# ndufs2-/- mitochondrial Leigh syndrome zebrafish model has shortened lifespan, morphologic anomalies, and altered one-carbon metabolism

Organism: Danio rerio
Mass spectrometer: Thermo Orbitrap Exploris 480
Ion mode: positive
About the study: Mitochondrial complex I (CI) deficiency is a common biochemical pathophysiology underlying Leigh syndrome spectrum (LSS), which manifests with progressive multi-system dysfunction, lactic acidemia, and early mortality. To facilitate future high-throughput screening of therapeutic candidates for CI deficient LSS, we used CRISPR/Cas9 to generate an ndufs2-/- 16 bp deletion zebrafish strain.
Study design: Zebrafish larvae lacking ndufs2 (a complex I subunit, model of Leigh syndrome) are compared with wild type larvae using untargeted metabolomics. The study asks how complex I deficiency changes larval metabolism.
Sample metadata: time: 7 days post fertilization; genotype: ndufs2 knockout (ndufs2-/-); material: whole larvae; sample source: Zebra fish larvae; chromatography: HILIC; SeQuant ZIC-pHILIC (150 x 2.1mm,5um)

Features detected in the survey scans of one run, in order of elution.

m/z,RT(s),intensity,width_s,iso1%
473.121,479,2.2e5,9,-
389.179,479,2.0e5,10,-
189.099,479,1.7e5,11,-
179.064,479,1.5e5,10,-
386.114,479,1.5e5,7,-
185.038,479,1.4e5,7,-
166.052,479,8.7e4,13,-
200.049,480,1.4e6,14,8
163.072,480,6.8e5,10,-
327.131,480,4.1e5,10,-
304.151,480,2.0e5,31,-
251.070,480,1.7e5,11,-
203.064,480,1.7e5,9,-
177.087,480,1.1e5,20,-
124.059,480,9.1e4,7,-
306.113,480,8.5e4,7,-
240.098,482,8.8e5,10,-
370.053,482,6.4e5,10,-
176.140,482,5.0e5,34,-
333.178,482,4.5e5,11,-
284.125,482,3.4e5,11,-
203.062,482,2.0e5,7,-
311.124,482,1.5e5,20,-
102.092,482,1.1e5,9,-
335.170,482,1.0e5,9,-
190.108,482,9.5e4,14,-
365.138,482,8.0e4,10,-
688.115,483,7.9e5,13,25
268.133,483,6.8e5,17,-
352.056,483,4.6e5,11,-
266.124,483,4.3e5,9,-
386.027,483,2.2e5,9,-
137.046,483,2.0e5,68,-
832.116,483,2.0e5,11,-
349.068,483,1.9e5,7,-
245.060,483,1.3e5,7,-
374.038,483,1.2e5,6,-
710.097,483,1.2e5,10,-
170.093,483,1.1e5,16,-
255.098,484,1.0e6,9,15
288.120,484,8.0e5,11,12
88.039,484,6.5e5,9,-
161.092,484,6.3e5,10,-
248.113,484,5.8e5,10,-
649.106,484,5.5e5,10,22
83.060,484,3.9e5,17,-
361.173,484,3.4e5,10,-
150.076,484,3.3e5,11,-
403.133,484,3.1e5,14,-
368.030,484,3.0e5,10,-
366.145,484,2.9e5,10,-
704.089,484,2.6e5,10,-
254.020,484,2.5e5,10,-
363.188,484,2.4e5,7,-
615.176,484,2.0e5,7,-
475.241,484,1.9e5,9,-
351.177,484,1.9e5,11,-
277.140,484,1.8e5,9,-
426.049,484,1.5e5,13,-
343.210,484,1.4e5,7,-
388.195,484,1.4e5,6,-
391.183,484,1.4e5,7,-
637.158,484,1.3e5,6,-
179.049,486,6.7e5,11,-
233.060,486,5.4e5,9,-
309.089,486,4.5e5,11,-
290.088,486,4.2e5,14,-
198.053,486,3.1e5,10,-
291.065,486,3.0e5,7,-
309.091,486,2.8e5,9,-
199.091,486,2.2e5,19,-
162.022,486,2.2e5,9,-
124.076,486,1.4e5,24,-
246.182,487,6.0e5,13,-
326.109,487,5.4e5,11,-
238.046,487,5.0e5,11,-
175.068,487,4.0e5,10,-
849.199,487,3.1e5,10,-
553.119,487,2.7e5,9,-
233.125,487,2.5e5,7,-
252.073,487,1.5e5,9,-
513.140,489,1.4e6,10,-
258.109,489,6.6e5,11,-
491.158,489,6.3e5,9,-
175.074,489,6.1e5,9,-
242.127,489,3.9e5,14,-
531.137,489,3.9e5,10,-
535.122,489,3.4e5,11,-
529.114,489,3.3e5,9,-
399.130,489,3.2e5,7,-
421.112,489,2.3e5,9,-
208.170,489,2.2e5,43,-
213.028,489,1.4e5,7,-
313.115,489,1.2e5,9,-
358.138,490,1.6e6,9,-
156.042,490,8.3e5,13,-
339.109,490,4.0e5,10,-
405.096,490,3.9e5,11,-
197.054,490,3.8e5,10,-
171.077,490,3.2e5,13,-
290.081,490,3.1e5,14,-
386.160,490,2.5e5,9,-
252.108,490,2.1e5,13,-
433.205,490,1.9e5,10,-
113.071,490,1.8e5,23,-
232.093,490,1.7e5,7,-
164.092,490,1.3e5,14,-
987.250,491,1.2e6,10,141
1077.000,491,1.2e6,9,-
987.751,491,1.0e6,7,-
1076.818,491,9.8e5,7,-
199.072,491,6.0e5,10,-
85.028,491,4.8e5,9,-
125.000,491,4.1e5,13,-
854.160,491,2.7e5,11,-
551.096,491,2.2e5,10,-
202.155,491,2.1e5,13,-
136.022,491,1.8e5,44,-
988.084,491,1.7e5,16,-
348.091,491,1.7e5,13,-
165.114,491,1.6e5,44,-
807.574,491,1.2e5,38,-
987.417,493,1.5e6,10,-
1076.909,493,1.5e6,7,-
1077.182,493,1.4e6,10,-
389.122,493,1.3e6,13,15
1184.398,493,1.2e6,6,73
911.462,493,1.1e6,7,-
427.107,493,9.7e5,13,-
911.694,493,9.5e5,10,-
249.109,493,9.3e5,10,-
214.059,493,7.7e5,10,-
131.034,493,6.9e5,10,-
185.071,493,6.9e5,14,-
198.085,493,6.4e5,10,-
317.083,493,5.8e5,9,-
192.025,493,5.2e5,11,-
911.848,493,4.7e5,19,-
375.091,493,4.2e5,9,-
428.180,493,4.1e5,11,-
340.028,493,4.0e5,18,-
1077.637,493,3.9e5,13,-
353.109,493,3.2e5,6,-
1076.726,493,2.7e5,7,-
196.074,493,2.3e5,16,-
248.161,493,2.0e5,24,-
338.102,493,1.7e5,9,-
449.089,493,1.7e5,10,-
234.077,493,1.6e5,48,-
368.137,493,1.5e5,9,-
774.602,493,1.3e5,33,-
1184.799,494,1.4e6,7,-
911.616,494,1.3e6,7,-
987.333,494,1.2e6,11,64
1184.700,494,1.2e6,9,-
911.771,494,1.1e6,7,-
987.167,494,1.0e6,7,197
1184.599,494,9.5e5,9,-
1077.365,494,9.3e5,6,-
1184.499,494,7.3e5,7,136
1077.547,494,6.7e5,6,-
288.075,494,5.1e5,10,-
911.925,494,5.1e5,13,-
395.162,494,4.0e5,13,-
250.051,494,3.8e5,11,-
170.043,494,3.4e5,6,-
284.033,494,3.3e5,11,-
300.007,494,3.0e5,11,-
263.051,494,3.0e5,20,-
365.106,494,2.6e5,11,-
207.999,494,2.2e5,9,-
242.285,494,1.6e5,65,-
911.539,496,7.7e5,7,-
911.385,496,7.3e5,9,-
405.199,496,7.2e5,9,-
911.307,496,4.9e5,4,-
130.051,496,4.4e5,11,-
224.059,496,4.2e5,14,-
228.135,496,4.2e5,10,-
425.045,496,3.3e5,20,-
263.054,496,3.1e5,21,-
227.103,496,2.6e5,14,-
498.233,496,2.0e5,6,-
84.045,496,1.9e5,7,-
163.133,496,1.7e5,68,-
987.668,497,9.5e5,11,-
274.069,497,4.9e5,10,-
206.049,497,4.6e5,10,-
1185.201,497,3.6e5,10,-
1185.301,497,3.6e5,17,-
345.106,497,3.3e5,9,-
204.135,497,3.1e5,11,-
541.189,497,2.8e5,7,-
846.718,497,2.7e5,9,-
291.069,497,2.7e5,7,-
264.048,497,2.7e5,16,-
846.429,497,2.4e5,10,-
496.118,497,2.1e5,6,-
151.097,497,2.0e5,20,-
276.167,497,1.9e5,9,-
272.172,497,1.7e5,24,-
376.095,497,1.6e5,10,-
358.123,499,1.5e6,9,17
382.110,499,7.9e5,11,-
98.060,499,7.2e5,9,-
319.151,499,4.0e5,10,-
1077.728,499,2.5e5,9,-
228.098,499,2.5e5,7,-
246.156,499,2.0e5,18,-
610.185,499,1.6e5,23,-
166.108,500,1.2e6,20,-
88.039,500,9.4e5,10,-
404.092,500,4.6e5,13,-
116.034,500,3.0e5,10,-
423.101,500,1.9e5,11,-
324.115,500,1.8e5,6,-
296.051,500,1.5e5,6,-
288.119,501,1.6e6,10,11
282.076,501,7.0e5,10,-
420.066,501,3.3e5,11,-
324.131,501,2.2e5,10,-
533.079,501,1.7e5,9,-
397.068,501,1.2e5,7,-
333.177,503,1.2e6,9,17
172.072,503,3.9e5,14,-
200.041,503,3.4e5,13,-
353.117,503,2.1e5,6,-
435.037,503,2.0e5,10,-
672.181,503,1.7e5,7,-
305.135,503,1.7e5,10,-
804.720,503,1.5e5,13,-
345.141,503,1.5e5,13,-
237.091,503,1.2e5,11,-
117.030,504,1.3e6,10,-
511.097,504,9.2e5,10,15
178.059,504,7.4e5,10,-
270.101,504,6.5e5,10,-
285.120,504,4.2e5,18,-
527.071,504,2.7e5,11,-
83.022,504,2.7e5,11,-
273.109,504,2.5e5,14,-
139.012,504,2.4e5,11,-
263.124,504,2.4e5,9,-
397.081,504,1.7e5,7,-
98.996,504,1.6e5,13,-
201.087,504,1.6e5,10,-
529.082,504,1.5e5,7,-
216.015,504,1.3e5,11,-
129.066,504,1.1e5,16,-
282.119,504,1.1e5,9,-
377.075,504,8.9e4,6,-
114.055,504,8.4e4,9,-
293.098,506,1.7e6,9,9
231.098,506,1.6e6,13,13
221.026,506,7.8e5,14,-
507.100,506,7.3e5,7,-
237.000,506,6.1e5,14,-
451.108,506,3.1e5,7,-
304.114,506,2.7e5,9,-
514.112,506,2.0e5,11,-
252.974,506,1.6e5,11,-
306.094,506,1.2e5,9,-
328.126,506,1.0e5,10,-
331.054,507,8.4e5,10,-
276.119,507,7.8e5,10,-
275.135,507,6.0e5,10,-
480.101,507,3.0e5,7,-
164.056,507,2.5e5,10,-
346.021,507,2.3e5,10,-
342.070,507,2.2e5,6,-
341.171,507,2.0e5,9,-
419.063,507,1.8e5,11,-
289.140,507,1.6e5,10,-
605.091,507,1.6e5,6,-
502.083,507,1.5e5,6,-
311.091,507,1.3e5,6,-
637.233,507,1.3e5,13,-
518.057,507,1.3e5,6,-
204.045,507,1.2e5,16,-
372.072,507,1.2e5,9,-
122.082,509,9.7e5,6,-
270.109,509,6.3e5,10,-
205.082,509,6.2e5,10,-
199.091,509,2.5e5,30,-
326.096,509,2.3e5,7,-
90.091,509,2.2e5,68,-
297.035,509,1.8e5,9,-
958.410,509,1.6e5,11,-
255.059,509,1.6e5,6,-
353.027,509,1.5e5,9,-
233.077,509,1.5e5,7,-
174.076,509,1.1e5,21,-
247.129,509,1.1e5,7,-
249.109,510,5.3e5,9,-
244.093,510,3.7e5,10,-
256.093,510,3.3e5,7,-
190.071,510,2.7e5,9,-
195.123,510,2.5e5,10,-
217.093,510,2.2e5,9,-
1176.332,510,2.1e5,16,-
313.115,510,2.0e5,7,-
273.120,510,1.6e5,7,-
159.113,510,1.3e5,16,-
188.140,510,1.2e5,10,-
289.115,510,1.2e5,9,-
319.120,510,1.0e5,6,-
400.148,511,7.8e5,6,-
278.124,511,7.2e5,11,-
219.098,511,5.6e5,9,-
315.130,511,3.0e5,10,-
218.150,511,2.7e5,11,-
248.113,511,1.7e5,9,-
261.156,511,1.6e5,7,-
249.064,511,1.5e5,11,-
318.081,511,1.5e5,9,-
416.072,511,1.4e5,6,-
233.114,511,1.4e5,7,-
1175.580,511,1.3e5,11,-
344.228,511,8.4e4,9,-
887.996,513,1.4e6,24,-
260.053,513,4.1e5,9,-
321.104,513,3.8e5,10,-
244.166,513,2.7e5,10,-
337.078,513,2.1e5,6,-
460.206,513,2.0e5,9,-
887.764,513,1.9e5,13,-
297.085,513,1.4e5,9,-
262.151,513,9.4e4,10,-
243.074,514,7.8e5,11,-
270.149,514,3.2e5,11,-
333.170,514,1.9e5,13,-
234.145,514,1.5e5,9,-
1175.830,514,1.3e5,11,-
121.068,514,9.2e4,10,-
277.145,516,1.2e6,10,-
164.009,516,1.1e6,13,-
277.144,516,6.7e5,9,-
281.111,516,5.4e5,10,-
277.146,516,4.3e5,7,-
277.133,516,4.2e5,9,-
559.178,516,3.9e5,7,-
298.097,516,3.6e5,10,-
213.054,516,3.3e5,10,-
418.159,516,3.3e5,7,-
195.113,516,3.1e5,10,-
1149.994,516,2.7e5,10,-
232.118,516,2.6e5,9,-
335.193,516,2.5e5,9,-
963.742,516,1.8e5,11,-
804.386,516,1.5e5,19,-
226.776,516,1.4e5,17,-
185.991,516,1.3e5,7,-
300.202,516,1.3e5,21,-
156.079,516,1.1e5,13,-
774.602,516,1.0e5,14,-
279.144,517,1.6e6,10,18
213.124,517,1.4e6,10,11
888.227,517,1.0e6,36,-
231.134,517,9.1e5,10,-
275.172,517,8.4e5,11,-
257.161,517,6.7e5,10,-
424.065,517,5.0e5,7,-
1156.392,517,3.4e5,10,-
179.983,517,3.3e5,10,-
130.086,517,2.5e5,10,-
290.146,517,2.4e5,6,-
325.093,517,2.3e5,10,-
84.081,517,2.2e5,9,-
187.127,517,2.0e5,71,-
343.013,517,1.5e5,7,-
84.081,517,1.5e5,19,-
443.084,517,1.3e5,6,-
277.135,519,7.5e5,11,-
314.041,519,7.2e5,7,-
888.459,519,5.7e5,16,-
305.028,519,4.6e5,9,-
1154.994,519,4.2e5,21,-
214.108,519,4.1e5,9,-
252.073,520,1.7e6,10,10
888.304,520,1.2e6,11,-
98.984,520,9.0e5,9,-
276.119,520,5.9e5,7,-
239.070,520,5.0e5,11,-
284.053,520,4.3e5,11,-
1048.901,520,3.9e5,29,-
359.168,520,2.8e5,14,-
333.141,520,2.8e5,6,-
560.080,520,2.8e5,6,-
1156.493,520,2.6e5,9,-
1176.582,520,2.6e5,29,-
220.004,520,2.5e5,11,-
302.064,520,2.5e5,10,-
958.494,520,2.2e5,22,-
317.057,520,2.1e5,9,-
106.898,520,1.9e5,10,-
963.909,520,1.8e5,11,-
488.176,521,1.7e6,7,-
888.073,521,1.6e6,13,-
271.093,521,5.0e5,11,-
1112.883,521,4.4e5,6,-
